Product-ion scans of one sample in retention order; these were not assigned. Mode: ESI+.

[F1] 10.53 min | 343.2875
240.230 = 100
343.288 = 17
241.237 = 14
244.259 = 12
260.751 = 8
183.167 = 8
216.087 = 7
305.166 = 6
164.924 = 6
242.226 = 6
109.102 = 6
184.171 = 6
240.180 = 6
303.891 = 6
263.901 = 6
296.193 = 5

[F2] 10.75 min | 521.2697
189.084 = 100
355.182 = 89
356.182 = 29
190.091 = 21
507.500 = 12
102.063 = 11
495.109 = 11
205.172 = 10
496.741 = 10
502.292 = 10
514.025 = 10
380.975 = 10
176.048 = 10
460.112 = 10
315.233 = 9
358.176 = 9
269.060 = 9
461.112 = 9
201.083 = 9
472.127 = 9
502.252 = 9
95.100 = 8

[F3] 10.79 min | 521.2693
355.179 = 100
189.086 = 95
356.180 = 30
190.094 = 19
371.869 = 10
190.046 = 8
112.973 = 8
278.884 = 8
357.184 = 8
442.490 = 8
489.466 = 7
500.483 = 7
207.095 = 7
355.120 = 7
519.300 = 7
294.152 = 7
356.093 = 7
184.101 = 7
376.138 = 7
358.191 = 6
518.144 = 6
125.093 = 6

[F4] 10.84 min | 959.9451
810.057 = 100
840.538 = 79
821.986 = 75
825.201 = 73
861.726 = 71
925.535 = 70
813.931 = 68
346.228 = 67
808.387 = 67
852.618 = 67
857.169 = 67
858.883 = 65
436.203 = 64
802.225 = 64
749.890 = 62
689.361 = 60
772.226 = 60
835.916 = 60
871.453 = 60
687.360 = 59
782.225 = 59
833.151 = 57

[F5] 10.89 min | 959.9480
959.962 = 100
957.266 = 11
463.984 = 10
428.962 = 9
815.857 = 9
886.713 = 9
444.254 = 9
817.222 = 9
865.476 = 9
831.032 = 9
557.027 = 8
867.878 = 8
797.198 = 8
271.078 = 8
780.812 = 8
788.087 = 8
678.912 = 8
769.623 = 8
868.963 = 8
912.995 = 8
819.830 = 8
291.855 = 7

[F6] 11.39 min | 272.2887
272.293 = 100
270.315 = 23
113.136 = 4
262.858 = 4
236.753 = 4
106.108 = 4
219.905 = 4
169.081 = 3
177.117 = 3
197.054 = 3
160.984 = 3
161.990 = 3
254.281 = 3
156.961 = 3
158.963 = 3
226.859 = 3
88.928 = 3
176.977 = 3
214.927 = 3
141.952 = 3

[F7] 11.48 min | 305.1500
84.064 = 100
263.905 = 98
74.915 = 96
248.267 = 96
256.172 = 94
210.934 = 87
225.904 = 87
246.892 = 87
269.201 = 87
107.961 = 85
161.985 = 85
91.111 = 83
72.015 = 77
210.884 = 77
278.924 = 77
253.183 = 73
238.945 = 71
239.878 = 71
247.061 = 71
118.912 = 67
261.910 = 67
286.918 = 67

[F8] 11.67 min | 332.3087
284.294 = 100
285.300 = 28
271.164 = 26
284.114 = 26
118.085 = 25
131.092 = 25
144.018 = 24
271.882 = 24
195.977 = 23
285.861 = 22
298.073 = 22
285.908 = 21
157.158 = 21
283.004 = 21
299.039 = 20
258.746 = 20
330.193 = 20
330.290 = 20
255.882 = 19
308.884 = 19

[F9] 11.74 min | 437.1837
173.819 = 100
379.182 = 100
434.371 = 100
173.072 = 92
389.345 = 92
376.088 = 88
434.508 = 88
323.117 = 84
435.206 = 80
215.198 = 78
296.923 = 78
298.169 = 78
412.017 = 78
321.855 = 76
264.842 = 75
272.940 = 75
232.755 = 73
376.879 = 73
434.122 = 73
357.811 = 71
394.812 = 71
421.368 = 71

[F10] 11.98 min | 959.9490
291.913 = 100
794.587 = 82
903.530 = 80
902.519 = 79
870.536 = 77
226.952 = 71
846.110 = 70
893.215 = 70
864.609 = 68
888.849 = 68
957.789 = 68
228.863 = 66
706.111 = 64
864.094 = 64
948.921 = 64
521.243 = 63
881.145 = 63
957.992 = 63
803.295 = 57

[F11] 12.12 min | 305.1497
303.156 = 100
212.889 = 92
164.940 = 89
87.867 = 85
227.087 = 85
266.159 = 79
227.883 = 77
284.882 = 75
183.063 = 74
125.024 = 70
262.841 = 70
141.952 = 69
237.869 = 69
208.757 = 67
245.891 = 67
258.740 = 67
85.117 = 66
233.153 = 66
258.903 = 66
247.875 = 64
192.935 = 62
239.179 = 62

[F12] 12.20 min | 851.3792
437.193 = 100
438.192 = 23
807.984 = 13
439.208 = 10
808.965 = 6
437.060 = 5
671.754 = 5
107.966 = 5
487.074 = 5
407.742 = 4
436.087 = 4
433.853 = 4
463.873 = 4
668.256 = 4
436.407 = 4
614.701 = 4
303.130 = 4
451.808 = 4
205.138 = 3
306.942 = 3
431.126 = 3
440.700 = 3

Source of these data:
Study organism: Microbial and fungal isolates from lichen
Mass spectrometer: maXis
Sample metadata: material: agar culture extract
Project: Lichen isolates
Accession: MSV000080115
